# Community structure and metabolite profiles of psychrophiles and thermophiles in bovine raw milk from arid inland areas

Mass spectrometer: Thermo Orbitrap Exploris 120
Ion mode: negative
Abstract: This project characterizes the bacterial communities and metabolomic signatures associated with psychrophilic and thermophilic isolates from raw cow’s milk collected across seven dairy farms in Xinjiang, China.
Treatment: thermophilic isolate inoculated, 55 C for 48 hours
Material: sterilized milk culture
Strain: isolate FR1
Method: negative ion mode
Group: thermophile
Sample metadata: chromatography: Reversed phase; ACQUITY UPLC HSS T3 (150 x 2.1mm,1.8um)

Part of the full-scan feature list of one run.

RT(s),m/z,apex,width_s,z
341,518.0845,1.2e5,19,-
341,348.0121,3.1e4,7,-
341,419.2114,3.0e4,5,-
341,823.5839,2.9e4,6,-
341,162.0494,2.7e4,4,-
341,516.0871,2.2e5,23,-
341,396.0621,1.4e5,25,-
341,833.3189,7.4e4,2,-
341,697.3935,7.3e4,3,-
341,395.2448,4.5e4,3,-
341,554.1806,3.8e4,15,-
341,360.0853,3.3e4,26,-
341,929.6080,3.1e4,11,-
341,299.2237,2.8e4,11,-
341,360.2766,2.5e4,2,-
341,755.3407,2.2e5,2,1
341,453.1268,1.1e5,2,1
341,713.2941,5.1e4,2,1
341,327.2550,4.2e4,11,-
341,421.1887,3.0e4,1,-
341,606.3366,2.5e4,1,-
342,660.2731,1.0e5,2,-
342,583.0285,8.4e4,3,1
342,491.0910,6.4e4,4,-
342,815.3076,5.6e4,2,1
342,463.3290,3.7e4,4,-
342,541.3393,2.9e4,1,-
342,578.3135,1.2e5,2,1
342,542.3364,5.7e4,3,1
342,834.3196,4.3e4,2,1
342,602.0728,4.1e4,19,-
342,447.2200,3.2e4,8,-
342,856.6093,2.5e4,8,-
342,140.9865,2.4e4,24,-
342,528.0878,1.9e5,3,1
342,501.0704,1.1e5,2,-
342,605.3328,7.1e4,2,-
342,588.3427,5.8e4,3,-
342,337.1854,4.7e4,5,-
342,822.5803,4.5e4,11,-
342,589.1218,4.3e4,6,-
342,847.6484,3.6e4,11,-
342,694.9589,2.6e4,1,-
342,611.0228,2.6e4,1,-
342,697.4822,2.5e4,4,-
342,789.4041,2.4e4,2,-
342,579.0346,2.2e5,26,-
342,577.0513,1.4e5,20,-
342,661.2754,4.2e4,3,-
342,284.2684,3.2e4,21,-
342,691.1378,3.0e4,7,-
342,196.9848,2.7e4,17,-
342,497.0993,2.5e4,2,-
343,598.0469,7.0e4,43,-
343,560.3120,4.5e4,11,-
343,587.1267,4.0e4,10,-
343,301.2392,3.5e4,8,-
343,489.2794,3.0e4,1,-
343,429.1959,2.8e4,9,-
343,415.2138,2.8e4,4,-
343,314.2710,2.7e4,3,-
343,448.0875,2.6e4,2,-
343,495.2645,7.1e4,2,-
343,685.2781,6.6e4,2,1
343,383.1439,5.8e4,3,-
343,586.3289,5.3e4,11,-
343,629.1734,3.7e4,11,-
343,499.1511,3.7e4,3,-
343,649.0922,3.3e4,11,-
343,385.1406,3.1e4,2,-
343,159.0303,3.0e4,30,-
343,639.0026,2.9e4,20,-
343,816.5773,2.7e4,10,-
343,194.8562,2.4e4,3,-
343,393.1724,1.1e5,3,1
343,805.3022,1.1e5,3,1
343,651.3781,9.0e4,2,1
343,578.0515,5.5e4,22,-
343,320.0395,5.2e4,3,-
343,465.1040,5.1e4,3,-
343,673.3607,4.6e4,2,-
343,439.1654,4.4e4,3,-
343,410.1629,3.9e4,3,-
343,455.1434,3.9e4,3,-
343,527.1150,2.8e4,2,-
343,735.4379,2.7e4,3,-
343,142.0514,2.7e4,3,-
344,299.0273,5.1e4,3,-
344,605.0334,4.1e4,3,-
344,171.8320,1.7e5,55,-
344,405.1717,1.5e5,3,1
344,787.2911,8.1e4,3,1
344,657.4613,5.4e4,2,-
344,503.0574,3.8e4,2,-
344,753.5452,3.2e4,9,-
344,730.5415,3.0e4,6,-
344,466.0295,2.7e4,7,-
344,526.1168,4.6e4,21,-
344,394.0378,4.0e4,2,-
344,381.2082,3.3e4,6,-
344,241.1815,2.6e4,4,-
344,653.2725,1.7e5,2,1
344,295.8319,6.6e4,4,-
344,803.5657,4.9e4,7,-
344,625.4561,4.5e4,2,-
344,200.8594,3.9e4,17,-
344,378.1578,3.7e4,2,-
344,138.8905,3.2e4,16,-
345,167.8372,2.7e5,52,-
345,238.9134,1.2e5,77,-
345,587.3673,1.1e5,2,1
345,619.3725,8.7e4,2,-
345,713.2398,8.5e4,2,1
345,361.1675,7.9e4,2,-
345,660.4580,6.2e4,1,-
345,467.1461,6.1e4,2,-
345,703.4331,5.2e4,2,-
345,351.1387,5.0e4,2,-
345,433.0981,4.8e4,2,-
345,759.2813,4.5e4,2,-
345,817.5216,4.5e4,3,-
345,641.3554,4.2e4,2,-
345,855.6614,4.0e4,10,-
345,827.1647,3.8e4,3,-
345,507.3555,3.5e4,3,-
345,256.0743,3.0e4,5,-
345,700.4969,2.9e4,5,-
345,532.1215,2.6e4,3,-
345,377.2618,2.4e4,2,-
345,833.2648,6.3e4,2,1
345,581.2333,5.9e4,2,-
345,609.3493,5.3e4,1,-
345,439.1789,3.9e4,3,-
345,407.1607,3.6e4,2,-
345,391.1107,3.6e4,1,-
345,146.9939,3.5e4,12,-
345,632.4261,3.2e4,2,-
345,835.6214,3.1e4,4,-
345,469.2124,2.5e4,2,-
345,689.1402,3.6e4,9,-
345,343.8861,2.6e4,2,-
346,799.3673,8.2e4,2,1
346,715.4144,6.1e4,2,-
346,827.5662,4.3e4,9,-
346,327.1646,3.9e4,4,-
346,531.1198,3.6e4,6,-
346,497.1526,6.4e4,2,-
346,585.0826,4.3e4,9,-
346,678.3739,2.8e4,2,-
346,781.3197,1.6e5,2,1
346,946.5627,1.0e5,3,-
346,437.2227,9.2e4,2,-
346,709.2806,6.7e4,3,-
346,181.0722,4.1e4,9,-
346,218.8528,3.9e4,7,-
346,105.3071,3.7e4,1,-
346,317.7801,3.1e4,4,-
346,101.0248,9.5e4,39,-
346,505.2718,7.8e4,2,-
346,753.5018,7.6e4,2,-
346,945.5670,7.5e4,3,-
346,535.2082,7.4e4,3,-
346,832.4814,7.2e4,1,-
346,360.2765,5.8e4,3,-
346,410.2400,4.3e4,6,-
346,127.0153,3.6e4,19,-
346,112.0520,2.6e4,2,-
347,489.2148,2.1e5,3,1
347,865.4446,2.0e5,2,1
347,630.2199,2.0e5,2,1
347,916.5520,1.9e5,1,1
347,841.2863,1.3e5,3,1
347,961.3121,1.2e5,2,1
347,561.1460,1.0e5,2,1
347,519.1587,9.1e4,2,-
347,316.7799,8.5e4,3,-
347,234.8205,8.4e4,2,-
347,831.4794,7.5e4,2,-
347,551.1866,6.0e4,2,-
347,697.3935,5.9e4,3,-
347,747.4201,4.6e4,2,-
347,973.3841,3.9e4,2,-
347,161.9361,3.6e4,4,-
347,465.0575,6.7e4,9,-
347,128.0357,6.6e4,2,-
347,595.1942,6.4e4,3,-
347,345.2652,5.2e4,5,-
347,505.2103,4.5e4,2,-
347,197.8085,4.3e4,2,-
347,678.3299,3.8e4,2,-
347,710.2829,3.7e4,2,-
347,763.3443,3.3e4,2,-
347,267.1972,2.7e5,3,1
347,135.8952,2.7e5,12,-
347,409.2362,1.6e5,4,-
347,951.3403,1.1e5,1,-
347,479.1862,8.8e4,3,-
347,356.2813,6.8e4,3,-
347,947.5619,6.4e4,3,1
347,506.2058,5.8e4,3,-
